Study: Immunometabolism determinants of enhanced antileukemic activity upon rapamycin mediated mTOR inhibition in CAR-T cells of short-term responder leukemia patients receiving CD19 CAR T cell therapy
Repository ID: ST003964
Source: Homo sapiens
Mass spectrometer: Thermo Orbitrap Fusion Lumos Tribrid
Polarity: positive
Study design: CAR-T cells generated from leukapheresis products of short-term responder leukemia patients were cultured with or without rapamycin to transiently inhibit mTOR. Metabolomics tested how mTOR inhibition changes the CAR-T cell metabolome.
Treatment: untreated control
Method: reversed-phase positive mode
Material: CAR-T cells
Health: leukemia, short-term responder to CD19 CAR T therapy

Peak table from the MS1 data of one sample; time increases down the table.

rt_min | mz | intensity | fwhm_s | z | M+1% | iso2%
14.89 | 458.3478 | 6.7e5 | 7 | - | - | -
14.89 | 809.5871 | 6.1e5 | 53 | - | - | -
14.89 | 426.2340 | 4.9e5 | 3 | - | - | -
14.89 | 332.2433 | 4.6e5 | 6 | - | - | -
14.89 | 446.2390 | 4.2e5 | 4 | - | - | -
14.89 | 474.2698 | 4.1e5 | 12 | - | - | -
14.89 | 372.2376 | 3.8e5 | 5 | - | - | -
14.90 | 784.5846 | 1.8e6 | 76 | - | - | -
14.90 | 368.3160 | 1.1e6 | 5 | - | - | -
14.90 | 412.3426 | 6.1e5 | 5 | - | - | -
14.90 | 680.4513 | 5.8e5 | 21 | - | - | -
14.90 | 504.3168 | 5.0e5 | 8 | - | - | -
14.90 | 377.2677 | 4.7e5 | 7 | - | - | -
14.90 | 555.2779 | 4.4e5 | 5 | - | - | -
14.90 | 319.1948 | 4.3e5 | 4 | - | - | -
14.90 | 333.2790 | 4.1e5 | 3 | - | - | -
14.90 | 101.5087 | 3.7e5 | 8 | - | - | -
14.91 | 827.5988 | 1.3e6 | 66 | - | - | -
14.91 | 421.2612 | 5.5e5 | 20 | - | - | -
14.91 | 336.2381 | 5.1e5 | 8 | - | - | -
14.91 | 430.2436 | 4.8e5 | 6 | - | - | -
14.91 | 511.2518 | 4.6e5 | 6 | - | - | -
14.91 | 554.1762 | 4.4e5 | 5 | - | - | -
14.91 | 165.1274 | 3.9e5 | 8 | - | - | -
14.91 | 403.2324 | 1.0e6 | 5 | - | - | -
14.91 | 223.9886 | 9.3e5 | 89 | - | - | -
14.91 | 327.2166 | 5.2e5 | 9 | - | - | -
14.91 | 347.2944 | 4.8e5 | 12 | - | - | -
14.91 | 349.2006 | 4.6e5 | 3 | - | - | -
14.91 | 111.0440 | 4.6e5 | 5 | - | - | -
14.91 | 309.2792 | 4.3e5 | 6 | - | - | -
14.91 | 225.1487 | 4.2e5 | 44 | - | - | -
14.91 | 351.2529 | 3.4e5 | 5 | - | - | -
14.92 | 415.2325 | 4.9e5 | 8 | - | - | -
14.92 | 508.2755 | 4.3e5 | 6 | - | - | -
14.92 | 430.2802 | 4.3e5 | 8 | - | - | -
14.92 | 551.3262 | 4.3e5 | 3 | - | - | -
14.92 | 199.0964 | 4.2e5 | 5 | - | - | -
14.92 | 177.0911 | 3.2e5 | 8 | - | - | -
14.93 | 521.1181 | 1.7e6 | 5 | - | - | -
14.93 | 732.5474 | 1.3e6 | 6 | 1 | 42 | -
14.93 | 248.0590 | 5.4e5 | 7 | - | - | -
14.93 | 285.1323 | 5.1e5 | 11 | - | - | -
14.93 | 824.5780 | 4.9e5 | 10 | - | - | -
14.93 | 518.3325 | 4.4e5 | 5 | - | - | -
14.94 | 556.1551 | 1.3e6 | 4 | 1 | 46 | 35
14.94 | 458.3841 | 1.1e6 | 57 | - | - | -
14.94 | 100.0136 | 5.2e5 | 7 | - | - | -
14.94 | 455.2647 | 4.9e5 | 7 | - | - | -
14.94 | 417.2101 | 4.7e5 | 25 | - | - | -
14.94 | 169.1223 | 4.6e5 | 10 | - | - | -
14.94 | 523.1159 | 4.5e5 | 3 | - | - | -
14.94 | 279.1953 | 4.4e5 | 4 | - | - | -
14.94 | 532.4212 | 4.2e5 | 8 | - | - | -
14.94 | 197.1536 | 3.6e5 | 2 | - | - | -
14.95 | 299.0620 | 8.0e5 | 5 | - | - | -
14.95 | 395.3157 | 6.6e5 | 45 | - | - | -
14.95 | 787.6689 | 5.9e5 | 21 | - | - | -
14.95 | 558.3187 | 4.8e5 | 4 | - | - | -
14.95 | 420.2231 | 4.8e5 | 9 | - | - | -
14.95 | 467.3010 | 4.4e5 | 4 | - | - | -
14.95 | 201.1122 | 4.4e5 | 6 | - | - | -
14.95 | 179.1431 | 4.4e5 | 21 | - | - | -
14.95 | 411.2373 | 4.3e5 | 3 | - | - | -
14.95 | 459.2578 | 4.2e5 | 6 | - | - | -
14.95 | 492.3166 | 4.0e5 | 4 | - | - | -
14.95 | 1075.3056 | 3.7e5 | 4 | - | - | -
14.96 | 688.5207 | 1.8e6 | 5 | - | - | -
14.96 | 371.1680 | 5.1e5 | 71 | - | - | -
14.96 | 724.5058 | 4.9e5 | 7 | - | - | -
14.96 | 323.2581 | 4.8e5 | 7 | - | - | -
14.96 | 407.3155 | 4.6e5 | 13 | - | - | -
14.96 | 152.1070 | 4.6e5 | 5 | - | - | -
14.96 | 407.3522 | 4.0e5 | 4 | - | - | -
14.96 | 539.2836 | 3.7e5 | 4 | - | - | -
14.97 | 810.6001 | 1.6e6 | 92 | - | - | -
14.97 | 359.1682 | 4.6e5 | 6 | - | - | -
14.97 | 804.6018 | 4.5e5 | 11 | - | - | -
14.97 | 453.2101 | 4.3e5 | 4 | - | - | -
14.97 | 423.3471 | 3.8e5 | 7 | - | - | -
14.98 | 679.4480 | 1.4e6 | 19 | - | - | -
14.98 | 453.3575 | 7.2e5 | 20 | - | - | -
14.98 | 463.3411 | 6.0e5 | 11 | - | - | -
14.98 | 696.4748 | 6.0e5 | 13 | - | - | -
14.98 | 529.2623 | 4.8e5 | 8 | - | - | -
14.98 | 776.2322 | 4.6e5 | 13 | - | - | -
14.98 | 366.2123 | 4.5e5 | 14 | - | - | -
14.98 | 362.2537 | 4.2e5 | 6 | - | - | -
14.98 | 475.3401 | 4.1e5 | 7 | - | - | -
14.98 | 269.2112 | 3.9e5 | 5 | - | - | -
14.98 | 191.1432 | 3.7e5 | 5 | - | - | -
14.99 | 122.1003 | 1.6e6 | 3 | - | - | -
14.99 | 465.2471 | 4.8e5 | 3 | - | - | -
14.99 | 335.2583 | 4.4e5 | 7 | - | - | -
14.99 | 289.1651 | 4.2e5 | 6 | - | - | -
14.99 | 372.2380 | 3.6e5 | 5 | - | - | -
15.00 | 376.1966 | 5.3e5 | 55 | - | - | -
15.00 | 180.1020 | 4.6e5 | 9 | - | - | -
15.01 | 167.0702 | 4.5e5 | 22 | - | - | -
15.01 | 138.9952 | 4.1e5 | 3 | - | - | -
